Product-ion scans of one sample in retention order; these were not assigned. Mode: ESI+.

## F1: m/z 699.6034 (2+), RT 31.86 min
BIG PEAKS [>50%]: 105.070 384.326. MID-SIZE PEAKS [15-50%]: 117.069 122.096 131.085 382.309 399.337 400.360 401.352. SMALL PEAKS [<15%]: 145.101 159.116 355.298 365.281 417.347.

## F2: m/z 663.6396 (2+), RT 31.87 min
BIG PEAKS [>50%]: 381.383 439.203 495.265. MID-SIZE PEAKS [15-50%]: 100.112 364.355 383.140 551.329 645.626. SMALL PEAKS [<15%]: 57.070 117.138 327.080 383.399 397.379 607.388.

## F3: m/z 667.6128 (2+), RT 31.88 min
BIG PEAKS [>50%]: 105.070 386.341. MID-SIZE PEAKS [15-50%]: 100.112 131.086 382.387 383.394 384.326 384.401 385.405 649.650. SMALL PEAKS [<15%]: 101.115 117.070 117.138 381.383.

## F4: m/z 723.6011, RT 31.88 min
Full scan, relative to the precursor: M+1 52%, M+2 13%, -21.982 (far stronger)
BIG PEAKS [>50%]: 723.600. SMALL PEAKS [<15%]: 59.049 59.060 91.991 105.125 154.941 220.221 454.411 495.268 593.832.

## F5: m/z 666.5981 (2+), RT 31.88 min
BIG PEAKS [>50%]: 100.112 381.383 382.386 383.399 384.402 648.647. MID-SIZE PEAKS [15-50%]: 101.115 117.138. SMALL PEAKS [<15%]: 105.070 118.142 364.358 365.360 366.372 367.375.

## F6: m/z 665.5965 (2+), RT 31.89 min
BIG PEAKS [>50%]: 100.112 381.383 383.399 647.644. MID-SIZE PEAKS [15-50%]: 117.139 364.357 366.372. SMALL PEAKS [<15%]: 55.054 83.085 105.070 384.325.

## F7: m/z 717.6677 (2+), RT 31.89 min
BIG PEAKS [>50%]: 105.070 384.326. MID-SIZE PEAKS [15-50%]: 117.070 122.096 131.085 372.326 382.310 385.329 386.342 387.344 399.338 400.320 401.352 417.347.

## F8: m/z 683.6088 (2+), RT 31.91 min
BIG PEAKS [>50%]: 100.112 382.387 383.389 384.326 647.635. MID-SIZE PEAKS [15-50%]: 105.070 117.070 131.085 381.383 401.352. SMALL PEAKS [<15%]: 101.115 355.299 365.360 366.363.

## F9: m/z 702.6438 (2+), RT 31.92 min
BIG PEAKS [>50%]: 384.325 385.329. MID-SIZE PEAKS [15-50%]: 105.070 117.070 131.085 401.352 402.355. SMALL PEAKS [<15%]: 122.096 132.089 145.101 355.299 356.303 358.309 666.599.

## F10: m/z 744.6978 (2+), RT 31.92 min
BIG PEAKS [>50%]: 384.325 386.341. MID-SIZE PEAKS [15-50%]: 60.081 105.070 401.352 403.367. SMALL PEAKS [<15%]: 59.060 60.056 117.070 122.096 131.085 355.301 399.334 667.612.

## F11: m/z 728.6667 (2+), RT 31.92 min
BIG PEAKS [>50%]: 384.325. MID-SIZE PEAKS [15-50%]: 105.070 117.070 386.341 401.352. SMALL PEAKS [<15%]: 95.085 131.085 159.116 266.047 355.300 403.370 647.628 665.589 697.486.

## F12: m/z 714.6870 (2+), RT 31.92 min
BIG PEAKS [>50%]: 105.070 386.341. MID-SIZE PEAKS [15-50%]: 384.327 414.372 415.376. SMALL PEAKS [<15%]: 58.065 106.073 117.070 122.096 131.085 385.329 401.353 403.366 432.401.

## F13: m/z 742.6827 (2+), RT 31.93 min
BIG PEAKS [>50%]: 58.065 384.325 386.341. MID-SIZE PEAKS [15-50%]: 74.096 105.070 401.354 403.366. SMALL PEAKS [<15%]: 98.926 117.070 128.967 131.085 355.297 414.373 667.614.

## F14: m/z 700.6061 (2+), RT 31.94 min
BIG PEAKS [>50%]: 105.070 384.325 385.327 386.341. MID-SIZE PEAKS [15-50%]: 106.073 117.070 122.096 131.085 143.016 382.310 400.346 401.361 402.356. SMALL PEAKS [<15%]: 418.348.

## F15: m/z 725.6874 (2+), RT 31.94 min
BIG PEAKS [>50%]: 381.383 645.628. MID-SIZE PEAKS [15-50%]: 100.112 364.356. SMALL PEAKS [<15%]: 59.049 60.379 81.937 110.423 117.139 120.716 139.730 234.515 410.407 697.374.

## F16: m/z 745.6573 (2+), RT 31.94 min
BIG PEAKS [>50%]: 384.325 401.353. MID-SIZE PEAKS [15-50%]: 105.070 131.086 355.299 385.328 386.341 387.344. SMALL PEAKS [<15%]: 60.081 117.070 122.096 402.356 403.367 665.600.

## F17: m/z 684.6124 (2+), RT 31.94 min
BIG PEAKS [>50%]: 105.070 384.326 385.329. MID-SIZE PEAKS [15-50%]: 100.112 117.070 131.085 382.386 383.389 386.342 401.352 402.355 648.636. SMALL PEAKS [<15%]: 381.384 384.392.

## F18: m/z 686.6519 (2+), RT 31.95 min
BIG PEAKS [>50%]: 105.070 385.329 386.341 387.344. MID-SIZE PEAKS [15-50%]: 131.085 384.325 402.356. SMALL PEAKS [<15%]: 106.073 117.070 122.096 145.101 401.352 403.367 404.371.

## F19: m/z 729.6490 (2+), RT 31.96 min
BIG PEAKS [>50%]: 105.070 384.325 412.356. MID-SIZE PEAKS [15-50%]: 117.070 131.085 355.299 385.328 386.341 401.352 429.384. SMALL PEAKS [<15%]: 122.096 145.101 187.148 383.329.

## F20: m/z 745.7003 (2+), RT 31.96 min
BIG PEAKS [>50%]: 384.325 401.352. MID-SIZE PEAKS [15-50%]: 105.070 385.329 386.341 387.344 665.594. SMALL PEAKS [<15%]: 60.081 117.070 131.085 355.297 402.353 403.366 404.371.

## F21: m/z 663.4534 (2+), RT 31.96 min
BIG PEAKS [>50%]: 381.383 439.202 495.265. MID-SIZE PEAKS [15-50%]: 100.112 364.355 383.140 551.328 645.628. SMALL PEAKS [<15%]: 57.070 91.991 117.138 327.076 559.035 607.393.

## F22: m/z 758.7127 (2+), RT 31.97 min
BIG PEAKS [>50%]: 74.096. MID-SIZE PEAKS [15-50%]: 105.070 384.326 401.352 414.372. SMALL PEAKS [<15%]: 58.065 117.070 122.096 131.086 355.299 386.340 403.365 431.402 665.594.

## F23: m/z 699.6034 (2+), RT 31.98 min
BIG PEAKS [>50%]: 105.070 384.326. MID-SIZE PEAKS [15-50%]: 117.070 122.097 131.085 355.299 382.309 399.337 400.362 401.352 417.346. SMALL PEAKS [<15%]: 145.101 400.313 663.585.

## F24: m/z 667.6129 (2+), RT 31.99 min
BIG PEAKS [>50%]: 105.070 386.341. MID-SIZE PEAKS [15-50%]: 100.112 131.085 382.386 383.393 384.326 384.401 385.406 649.651. SMALL PEAKS [<15%]: 101.115 117.070 117.138 381.383.

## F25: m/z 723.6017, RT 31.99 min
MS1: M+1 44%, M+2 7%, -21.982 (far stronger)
BIG PEAKS [>50%]: 723.599. SMALL PEAKS [<15%]: 59.049 59.061 62.069 64.041 65.954 81.946 100.112 124.916 310.049 419.279.

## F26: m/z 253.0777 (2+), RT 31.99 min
BIG PEAKS [>50%]: 108.926 168.984. MID-SIZE PEAKS [15-50%]: 126.937 132.963. SMALL PEAKS [<15%]: 90.916 116.968 150.973 193.020 211.031.

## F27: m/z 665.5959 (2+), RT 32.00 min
BIG PEAKS [>50%]: 100.112 381.383 383.399 647.643. MID-SIZE PEAKS [15-50%]: 117.138 364.356 366.372. SMALL PEAKS [<15%]: 55.054 83.086 95.085 105.070 384.325.

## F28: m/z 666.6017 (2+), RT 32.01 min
BIG PEAKS [>50%]: 100.112 382.386 384.402 648.647. MID-SIZE PEAKS [15-50%]: 117.138 365.359 381.383 383.399. SMALL PEAKS [<15%]: 83.085 101.115 364.355 366.372 367.375 385.329.

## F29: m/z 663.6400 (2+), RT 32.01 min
BIG PEAKS [>50%]: 381.383 439.202 495.265. MID-SIZE PEAKS [15-50%]: 100.112 364.356 383.140 551.327 645.625. SMALL PEAKS [<15%]: 57.070 117.139 327.078 383.400 607.388 659.587.

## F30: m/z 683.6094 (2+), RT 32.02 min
BIG PEAKS [>50%]: 100.112 382.386 384.326 647.635. MID-SIZE PEAKS [15-50%]: 101.115 105.070 117.070 131.085 355.299 365.361 381.383 383.390 401.351. SMALL PEAKS [<15%]: 366.363.

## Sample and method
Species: Homo sapiens
Acquired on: Thermo Q Exactive Orbitrap
Preparation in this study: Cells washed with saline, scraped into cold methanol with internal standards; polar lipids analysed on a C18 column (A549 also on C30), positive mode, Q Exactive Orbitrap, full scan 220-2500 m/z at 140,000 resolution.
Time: 24 hours
Genotype: wild type
Method: reversed phase C30, positive mode
Strain: A549
Treatment: 13C3 serine tracer
Material: lung cancer cells
Title: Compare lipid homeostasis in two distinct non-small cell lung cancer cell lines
